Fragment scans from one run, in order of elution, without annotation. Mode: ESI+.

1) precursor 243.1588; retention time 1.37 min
m/z 54.9661 (1.000)  m/z 56.9640 (0.313)  m/z 101.9050 (0.179)  m/z 113.1431 (0.997)  m/z 114.0190 (0.192)  m/z 158.9530 (0.361)  m/z 169.0920 (0.164)  m/z 200.9270 (0.224)  m/z 201.8341 (0.184)  m/z 225.0421 (0.221)

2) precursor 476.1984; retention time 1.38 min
m/z 149.0080 (0.480)  m/z 150.0661 (0.457)  m/z 151.0790 (0.445)  m/z 167.0230 (0.653)  m/z 222.0621 (0.533)  m/z 225.9241 (0.590)  m/z 226.9380 (0.671)  m/z 298.1300 (0.685)  m/z 302.0680 (0.662)  m/z 372.0710 (1.000)

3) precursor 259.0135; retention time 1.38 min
m/z 54.9460 (0.400)  m/z 56.9851 (0.420)  m/z 95.0770 (0.410)  m/z 99.0081 (0.647)  m/z 111.0100 (0.646)  m/z 158.9060 (1.000)  m/z 166.9690 (0.418)  m/z 184.9510 (0.421)  m/z 213.1411 (0.507)  m/z 214.9560 (0.697)

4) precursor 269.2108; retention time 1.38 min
m/z 54.8970 (0.280)  m/z 57.0040 (0.066)  m/z 69.0451 (0.041)  m/z 71.0220 (0.032)  m/z 80.9580 (0.052)  m/z 83.0250 (0.059)  m/z 95.0490 (0.021)  m/z 97.1101 (0.032)  m/z 99.0120 (1.000)  m/z 109.0330 (0.044)

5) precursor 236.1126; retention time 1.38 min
m/z 56.9480 (0.606)  m/z 58.9590 (1.000)  m/z 93.0950 (0.433)  m/z 95.0180 (0.449)  m/z 107.0640 (0.399)  m/z 121.0860 (0.536)  m/z 161.1080 (0.567)  m/z 177.1470 (0.389)  m/z 219.0421 (0.428)  m/z 220.0560 (0.707)

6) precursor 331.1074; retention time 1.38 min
m/z 81.0240 (0.076)  m/z 91.1180 (0.127)  m/z 99.0601 (1.000)  m/z 108.0230 (0.262)  m/z 116.9810 (0.051)  m/z 148.9531 (0.063)  m/z 176.9710 (0.074)  m/z 229.0021 (0.141)  m/z 258.9361 (0.049)  m/z 270.9280 (0.098)

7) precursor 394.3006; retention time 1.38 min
m/z 69.9650 (0.592)  m/z 113.0460 (0.503)  m/z 119.9760 (1.000)  m/z 127.1170 (0.553)  m/z 148.9801 (0.965)  m/z 149.8871 (0.497)  m/z 151.0040 (0.882)  m/z 264.8080 (0.720)  m/z 326.1580 (0.540)  m/z 349.8200 (0.782)

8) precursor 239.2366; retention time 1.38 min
m/z 56.9321 (0.249)  m/z 73.0201 (0.300)  m/z 81.0151 (0.189)  m/z 89.0140 (0.274)  m/z 90.9761 (0.584)  m/z 95.0300 (0.191)  m/z 105.0100 (0.328)  m/z 123.0210 (0.347)  m/z 136.9600 (0.161)  m/z 221.1010 (1.000)

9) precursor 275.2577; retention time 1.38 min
m/z 56.9730 (0.500)  m/z 81.0240 (0.368)  m/z 82.9771 (0.352)  m/z 84.9980 (0.328)  m/z 105.1091 (0.579)  m/z 146.8750 (0.364)  m/z 175.1140 (0.504)  m/z 176.9240 (0.308)  m/z 219.2430 (0.382)  m/z 257.0850 (1.000)

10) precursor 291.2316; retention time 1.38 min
m/z 56.9371 (1.000)  m/z 58.9000 (0.421)  m/z 71.0050 (0.262)  m/z 104.9341 (0.186)  m/z 121.1420 (0.881)  m/z 137.0351 (0.182)  m/z 149.0881 (0.237)  m/z 175.0690 (0.252)  m/z 197.0540 (0.499)  m/z 273.1660 (0.203)

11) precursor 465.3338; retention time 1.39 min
m/z 72.9720 (0.528)  m/z 135.0460 (0.390)  m/z 223.0770 (0.333)  m/z 225.0831 (0.492)  m/z 292.1390 (0.397)  m/z 293.0490 (0.363)  m/z 333.2251 (0.292)  m/z 362.8930 (0.848)  m/z 363.2680 (0.456)  m/z 393.2021 (1.000)

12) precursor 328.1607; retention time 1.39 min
m/z 71.0400 (0.025)  m/z 98.9301 (1.000)  m/z 129.0080 (0.037)  m/z 175.0740 (0.110)  m/z 177.0650 (0.050)  m/z 187.0830 (0.059)  m/z 222.2081 (0.075)  m/z 238.9870 (0.048)  m/z 240.1730 (0.078)  m/z 311.3280 (0.028)

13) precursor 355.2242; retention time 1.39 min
m/z 56.9570 (0.029)  m/z 72.9280 (0.607)  m/z 75.0341 (0.026)  m/z 87.0270 (0.024)  m/z 91.0510 (0.667)  m/z 95.0431 (0.031)  m/z 198.8701 (0.029)  m/z 268.8930 (0.161)  m/z 285.0310 (1.000)  m/z 302.9651 (0.025)

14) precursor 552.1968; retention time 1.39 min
m/z 221.0520 (0.607)  m/z 221.9660 (0.363)  m/z 223.0340 (0.708)  m/z 225.1140 (0.497)  m/z 239.0921 (1.000)  m/z 240.0130 (0.459)  m/z 241.1131 (0.638)  m/z 297.1560 (0.351)  m/z 300.9400 (0.346)  m/z 371.1161 (0.531)

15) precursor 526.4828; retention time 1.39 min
m/z 86.0690 (0.148)  m/z 100.0181 (1.000)  m/z 101.9740 (0.171)  m/z 164.0460 (0.120)  m/z 257.8880 (0.128)  m/z 325.7980 (0.138)  m/z 332.3281 (0.148)  m/z 397.3081 (0.132)  m/z 473.3380 (0.142)  m/z 517.3661 (0.132)

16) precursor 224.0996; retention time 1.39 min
m/z 59.0780 (0.218)  m/z 73.0380 (0.276)  m/z 74.0981 (0.183)  m/z 92.0841 (0.323)  m/z 100.1311 (0.242)  m/z 148.9651 (0.674)  m/z 149.9980 (1.000)  m/z 156.9991 (0.179)  m/z 168.0920 (0.220)  m/z 209.9401 (0.230)

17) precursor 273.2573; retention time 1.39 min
m/z 56.9391 (0.412)  m/z 68.9641 (0.345)  m/z 98.9940 (0.367)  m/z 147.0561 (0.303)  m/z 159.1250 (0.352)  m/z 187.0970 (0.321)  m/z 197.1120 (0.334)  m/z 203.1930 (0.392)  m/z 215.0490 (0.311)  m/z 255.0340 (1.000)

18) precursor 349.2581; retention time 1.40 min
m/z 58.9090 (0.073)  m/z 81.0081 (0.081)  m/z 98.9870 (0.126)  m/z 100.0460 (0.077)  m/z 145.0810 (0.050)  m/z 147.0291 (1.000)  m/z 149.0750 (0.202)  m/z 229.0811 (0.224)  m/z 331.0630 (0.051)  m/z 331.3730 (0.052)

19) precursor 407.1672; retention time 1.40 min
m/z 56.9710 (0.669)  m/z 150.9670 (0.788)  m/z 268.9420 (1.000)  m/z 284.0570 (0.665)  m/z 285.7530 (0.523)  m/z 286.9510 (0.853)  m/z 287.8750 (0.687)  m/z 295.3100 (0.597)  m/z 300.2921 (0.852)  m/z 360.8951 (0.558)

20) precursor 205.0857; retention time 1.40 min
m/z 87.0201 (0.255)  m/z 87.8800 (0.406)  m/z 97.0610 (0.329)  m/z 100.0721 (0.757)  m/z 119.0460 (0.495)  m/z 122.0080 (0.266)  m/z 123.9331 (0.285)  m/z 149.9090 (1.000)  m/z 159.8321 (0.467)  m/z 188.1770 (0.429)

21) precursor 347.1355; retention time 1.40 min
m/z 56.9431 (0.486)  m/z 90.9430 (0.499)  m/z 107.9830 (1.000)  m/z 128.9071 (0.433)  m/z 138.9561 (0.575)  m/z 158.9680 (0.383)  m/z 185.1110 (0.384)  m/z 286.9400 (0.444)  m/z 318.9380 (0.412)  m/z 329.2110 (0.789)

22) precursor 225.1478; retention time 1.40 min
m/z 54.9311 (1.000)  m/z 56.9260 (0.088)  m/z 69.0181 (0.065)  m/z 78.9891 (0.125)  m/z 81.0831 (0.349)  m/z 95.0810 (0.051)  m/z 99.0520 (0.046)  m/z 104.9890 (0.488)  m/z 147.0000 (0.079)  m/z 164.9461 (0.043)

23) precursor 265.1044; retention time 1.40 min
m/z 57.0760 (0.645)  m/z 58.9320 (0.469)  m/z 95.0820 (0.735)  m/z 121.0881 (0.483)  m/z 123.1260 (0.683)  m/z 148.9191 (0.830)  m/z 159.0451 (0.516)  m/z 177.0300 (0.944)  m/z 219.1300 (0.492)  m/z 247.1520 (1.000)

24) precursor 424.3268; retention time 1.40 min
m/z 57.0090 (0.041)  m/z 86.8860 (0.036)  m/z 99.0331 (1.000)  m/z 101.0821 (0.066)  m/z 119.9211 (0.052)  m/z 157.0290 (0.053)  m/z 282.0660 (0.036)  m/z 293.3080 (0.038)  m/z 294.3631 (0.048)  m/z 352.0360 (0.145)

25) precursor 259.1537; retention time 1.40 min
m/z 99.0270 (0.574)  m/z 101.0681 (0.621)  m/z 111.0610 (0.722)  m/z 129.0060 (0.672)  m/z 147.0280 (0.680)  m/z 158.8430 (0.991)  m/z 175.1420 (0.596)  m/z 199.1520 (0.562)  m/z 213.0440 (0.574)  m/z 214.9941 (1.000)

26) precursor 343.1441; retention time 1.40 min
m/z 56.9010 (0.232)  m/z 72.9870 (0.513)  m/z 91.0630 (0.717)  m/z 98.9191 (0.214)  m/z 105.0570 (0.415)  m/z 109.1050 (0.164)  m/z 162.9940 (1.000)  m/z 219.9341 (0.437)  m/z 325.0860 (0.269)  m/z 327.0091 (0.194)

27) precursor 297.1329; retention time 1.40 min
m/z 54.8921 (0.436)  m/z 57.0371 (0.708)  m/z 72.8941 (0.378)  m/z 99.1320 (1.000)  m/z 225.0300 (0.470)  m/z 225.7541 (0.465)  m/z 226.0930 (0.365)  m/z 227.0060 (0.998)  m/z 228.0261 (0.919)  m/z 280.0610 (0.388)

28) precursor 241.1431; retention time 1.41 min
m/z 56.9740 (0.456)  m/z 68.9660 (0.345)  m/z 83.0070 (0.264)  m/z 97.0680 (0.309)  m/z 104.9660 (0.370)  m/z 121.1451 (0.315)  m/z 156.9790 (0.223)  m/z 213.0500 (0.392)  m/z 223.1830 (0.316)  m/z 241.1430 (1.000)

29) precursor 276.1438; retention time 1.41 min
m/z 54.9400 (0.143)  m/z 56.9761 (0.168)  m/z 71.0631 (0.083)  m/z 83.0801 (0.117)  m/z 94.9560 (0.162)  m/z 99.0160 (1.000)  m/z 161.0600 (0.086)  m/z 171.1780 (0.100)  m/z 177.0790 (0.094)  m/z 184.2251 (0.085)

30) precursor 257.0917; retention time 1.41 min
m/z 55.0170 (0.452)  m/z 56.9730 (0.805)  m/z 71.0610 (0.401)  m/z 81.0390 (0.352)  m/z 84.9520 (0.398)  m/z 94.9980 (0.524)  m/z 108.0060 (1.000)  m/z 121.9151 (0.415)  m/z 135.9211 (0.607)  m/z 142.0530 (0.620)

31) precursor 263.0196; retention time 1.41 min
m/z 56.9280 (0.804)  m/z 81.0630 (0.749)  m/z 94.9231 (0.693)  m/z 123.1401 (0.970)  m/z 137.1180 (0.751)  m/z 149.0161 (0.839)  m/z 163.0651 (0.704)  m/z 221.0591 (0.661)  m/z 227.0360 (0.689)  m/z 245.1420 (1.000)

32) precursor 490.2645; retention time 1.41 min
m/z 99.0680 (1.000)  m/z 111.9841 (0.088)  m/z 213.7840 (0.088)  m/z 249.3080 (0.100)  m/z 261.8000 (0.103)  m/z 284.7700 (0.082)  m/z 345.1450 (0.087)  m/z 402.0490 (0.082)  m/z 404.9870 (0.090)  m/z 418.2321 (0.104)

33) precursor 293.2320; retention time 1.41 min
m/z 42.9630 (0.051)  m/z 57.0460 (0.073)  m/z 58.9610 (0.093)  m/z 95.0480 (0.060)  m/z 100.9970 (1.000)  m/z 120.9920 (0.061)  m/z 122.8320 (0.063)  m/z 148.9820 (0.212)  m/z 237.1340 (0.101)  m/z 275.1130 (0.078)

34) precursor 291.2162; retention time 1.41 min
m/z 56.9650 (0.975)  m/z 83.0151 (0.292)  m/z 111.8620 (0.329)  m/z 120.9920 (0.428)  m/z 146.9100 (0.279)  m/z 205.0430 (0.282)  m/z 220.1600 (0.345)  m/z 232.8301 (0.255)  m/z 250.1080 (0.375)  m/z 274.2520 (1.000)

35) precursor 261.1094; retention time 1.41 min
m/z 54.9440 (0.406)  m/z 56.9140 (0.596)  m/z 114.0780 (0.422)  m/z 158.9951 (1.000)  m/z 160.0320 (0.690)  m/z 161.1200 (0.353)  m/z 173.0101 (0.322)  m/z 215.9420 (0.503)  m/z 218.8591 (0.777)  m/z 243.0690 (0.397)

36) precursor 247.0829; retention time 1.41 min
m/z 56.9840 (0.534)  m/z 69.0601 (0.863)  m/z 100.0181 (0.542)  m/z 109.0190 (0.587)  m/z 115.1241 (0.766)  m/z 116.0650 (0.598)  m/z 121.0500 (0.672)  m/z 148.9951 (0.666)  m/z 223.8550 (1.000)  m/z 224.2140 (0.565)

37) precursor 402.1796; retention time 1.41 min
m/z 99.0370 (1.000)  m/z 100.0130 (0.425)  m/z 171.0721 (0.097)  m/z 222.0180 (0.132)  m/z 225.0240 (0.189)  m/z 226.1260 (0.226)  m/z 239.0550 (0.137)  m/z 239.9810 (0.195)  m/z 296.0811 (0.270)  m/z 300.0320 (0.127)

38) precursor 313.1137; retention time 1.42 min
m/z 54.9081 (0.018)  m/z 57.0510 (0.018)  m/z 91.0171 (1.000)  m/z 99.0940 (0.106)  m/z 148.9751 (0.473)  m/z 225.0370 (0.024)

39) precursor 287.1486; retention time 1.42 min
m/z 54.9181 (0.194)  m/z 69.0070 (0.169)  m/z 73.0360 (0.124)  m/z 80.9980 (0.182)  m/z 99.0061 (1.000)  m/z 111.1130 (0.211)  m/z 117.0991 (0.144)  m/z 161.9530 (0.228)  m/z 214.9981 (0.126)  m/z 269.1590 (0.213)

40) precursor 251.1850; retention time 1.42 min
m/z 59.0191 (1.000)  m/z 59.9601 (0.255)  m/z 99.0341 (0.218)  m/z 101.0481 (0.185)  m/z 152.1511 (0.173)  m/z 193.1031 (0.202)  m/z 196.0390 (0.263)  m/z 224.1670 (0.161)  m/z 234.1760 (0.165)  m/z 235.0690 (0.542)

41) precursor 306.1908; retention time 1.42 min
m/z 72.9010 (0.478)  m/z 88.0020 (0.962)  m/z 88.9710 (0.345)  m/z 122.9531 (0.475)  m/z 142.9360 (0.422)  m/z 163.9631 (1.000)  m/z 165.1100 (0.975)  m/z 197.1751 (0.342)  m/z 227.0960 (0.566)  m/z 288.0010 (0.477)

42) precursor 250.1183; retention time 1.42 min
m/z 56.9590 (0.671)  m/z 59.0290 (0.570)  m/z 81.0650 (0.720)  m/z 88.0600 (0.304)  m/z 101.0201 (0.729)  m/z 119.1010 (0.300)  m/z 124.9060 (0.335)  m/z 162.1190 (0.559)  m/z 205.9861 (0.453)  m/z 231.9711 (1.000)

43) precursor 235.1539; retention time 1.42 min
m/z 57.0241 (1.000)  m/z 58.9150 (0.039)  m/z 81.0350 (0.044)  m/z 95.0060 (0.076)  m/z 101.0031 (0.066)  m/z 108.9831 (0.047)  m/z 121.0520 (0.043)  m/z 123.0900 (0.117)  m/z 175.0590 (0.038)  m/z 179.0641 (0.979)

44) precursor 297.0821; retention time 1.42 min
m/z 54.9830 (0.591)  m/z 55.8920 (0.292)  m/z 87.0140 (0.327)  m/z 99.0281 (0.583)  m/z 225.2071 (0.307)  m/z 226.1020 (1.000)  m/z 226.8510 (0.376)  m/z 227.1990 (0.396)  m/z 227.8900 (0.603)  m/z 283.7901 (0.451)

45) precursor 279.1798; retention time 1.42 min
m/z 57.0820 (0.542)  m/z 68.9961 (0.396)  m/z 72.9480 (0.620)  m/z 91.0441 (0.604)  m/z 109.1031 (0.253)  m/z 123.1270 (0.350)  m/z 149.0311 (0.263)  m/z 150.9890 (0.349)  m/z 264.8800 (0.381)  m/z 266.9710 (1.000)

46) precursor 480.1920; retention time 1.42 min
m/z 151.0941 (0.407)  m/z 167.1070 (0.423)  m/z 222.1211 (0.338)  m/z 223.0400 (0.919)  m/z 239.0041 (0.386)  m/z 240.9830 (1.000)  m/z 298.7790 (0.660)  m/z 299.1880 (0.500)  m/z 371.0020 (0.384)  m/z 373.0730 (0.866)

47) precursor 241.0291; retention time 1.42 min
m/z 56.8990 (0.521)  m/z 81.1131 (0.284)  m/z 85.9370 (0.646)  m/z 88.0160 (0.319)  m/z 126.0951 (0.670)  m/z 157.9870 (1.000)  m/z 160.0240 (0.454)  m/z 176.0510 (0.320)  m/z 215.9780 (0.860)  m/z 234.0710 (0.293)

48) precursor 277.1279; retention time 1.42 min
m/z 57.0181 (0.314)  m/z 123.1020 (0.117)  m/z 131.0720 (0.112)  m/z 149.1031 (0.145)  m/z 156.9971 (0.379)  m/z 159.0220 (0.246)  m/z 161.0491 (0.127)  m/z 177.0130 (0.126)  m/z 221.0030 (0.247)  m/z 235.1100 (1.000)

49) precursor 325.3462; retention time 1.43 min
m/z 56.9420 (0.956)  m/z 68.9371 (0.488)  m/z 71.0260 (0.675)  m/z 82.9800 (0.602)  m/z 84.9430 (0.732)  m/z 86.0360 (0.403)  m/z 91.0531 (0.469)  m/z 97.1231 (1.000)  m/z 111.1360 (0.572)  m/z 233.1480 (0.407)

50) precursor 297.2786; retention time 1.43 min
m/z 54.9781 (0.357)  m/z 56.9531 (0.205)  m/z 72.9330 (0.236)  m/z 81.0110 (0.227)  m/z 91.0400 (0.209)  m/z 225.0090 (0.298)  m/z 226.0060 (0.144)  m/z 227.0170 (1.000)  m/z 228.9890 (0.158)  m/z 283.0780 (0.211)

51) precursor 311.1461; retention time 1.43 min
m/z 56.9061 (0.073)  m/z 68.9921 (0.043)  m/z 73.0480 (0.210)  m/z 91.1050 (0.186)  m/z 110.9980 (0.048)  m/z 221.1151 (0.826)  m/z 224.9660 (0.358)  m/z 227.0871 (0.056)  m/z 238.2961 (0.065)  m/z 239.0270 (1.000)

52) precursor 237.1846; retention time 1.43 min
m/z 56.9370 (0.733)  m/z 58.9720 (0.277)  m/z 95.0100 (0.404)  m/z 122.0501 (0.799)  m/z 143.0390 (0.378)  m/z 164.1070 (0.634)  m/z 181.9830 (1.000)  m/z 209.9180 (0.333)  m/z 221.0260 (0.574)  m/z 223.2781 (0.208)

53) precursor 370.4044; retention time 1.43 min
m/z 148.9991 (0.551)  m/z 150.1020 (0.477)  m/z 167.0170 (0.494)  m/z 168.0070 (0.510)  m/z 226.0800 (0.097)  m/z 282.1280 (0.175)  m/z 299.0310 (0.290)  m/z 300.0740 (1.000)  m/z 327.9380 (0.111)  m/z 328.2780 (0.107)

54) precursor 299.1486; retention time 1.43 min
m/z 54.8920 (0.501)  m/z 56.9810 (0.587)  m/z 68.9861 (0.228)  m/z 83.0770 (0.360)  m/z 97.0030 (0.298)  m/z 98.9471 (0.370)  m/z 111.1441 (0.295)  m/z 198.9970 (0.298)  m/z 281.0550 (1.000)  m/z 283.0821 (0.498)

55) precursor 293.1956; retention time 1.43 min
m/z 57.0390 (0.208)  m/z 101.0121 (0.878)  m/z 102.0251 (0.472)  m/z 157.0020 (1.000)  m/z 161.0860 (0.425)  m/z 171.0851 (0.549)  m/z 182.1520 (0.207)  m/z 220.9980 (0.287)  m/z 238.0150 (0.388)  m/z 276.0181 (0.220)

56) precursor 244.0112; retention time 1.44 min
m/z 54.9551 (1.000)  m/z 72.9910 (0.271)  m/z 84.9120 (0.119)  m/z 111.9590 (0.123)  m/z 159.8860 (0.328)  m/z 180.1071 (0.050)  m/z 188.0061 (0.084)  m/z 216.0440 (0.191)  m/z 226.0370 (0.113)  m/z 234.0520 (0.072)

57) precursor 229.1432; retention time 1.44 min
m/z 54.9640 (0.351)  m/z 56.9310 (0.148)  m/z 69.0320 (0.590)  m/z 88.0801 (0.230)  m/z 95.1281 (0.159)  m/z 108.0331 (1.000)  m/z 109.0340 (0.156)  m/z 114.1241 (0.451)  m/z 115.0450 (0.379)  m/z 150.9740 (0.177)

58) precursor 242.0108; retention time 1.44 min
m/z 85.9140 (1.000)  m/z 114.0851 (0.447)  m/z 126.0800 (0.375)  m/z 157.8620 (0.561)  m/z 158.2020 (0.548)  m/z 159.8560 (0.430)  m/z 176.1090 (0.219)  m/z 178.1580 (0.266)  m/z 215.9530 (0.960)  m/z 223.9510 (0.476)

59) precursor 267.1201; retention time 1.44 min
m/z 56.9081 (1.000)  m/z 71.0661 (0.484)  m/z 84.9930 (0.342)  m/z 95.1180 (0.346)  m/z 97.0840 (0.402)  m/z 98.9740 (0.542)  m/z 109.0180 (0.367)  m/z 123.0260 (0.475)  m/z 231.0231 (0.329)  m/z 249.0790 (0.376)

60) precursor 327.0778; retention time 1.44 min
m/z 56.9850 (0.077)  m/z 73.0161 (0.091)  m/z 91.0701 (0.079)  m/z 98.9650 (0.303)  m/z 154.0661 (0.074)  m/z 221.0880 (0.823)  m/z 224.9441 (0.408)  m/z 234.0850 (0.094)  m/z 239.0210 (1.000)  m/z 252.0430 (0.056)

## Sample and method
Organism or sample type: Homo sapiens
Acquired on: Orbitrap Eclipse
Method: MS/MS in quadrupole linear ion trap
Material: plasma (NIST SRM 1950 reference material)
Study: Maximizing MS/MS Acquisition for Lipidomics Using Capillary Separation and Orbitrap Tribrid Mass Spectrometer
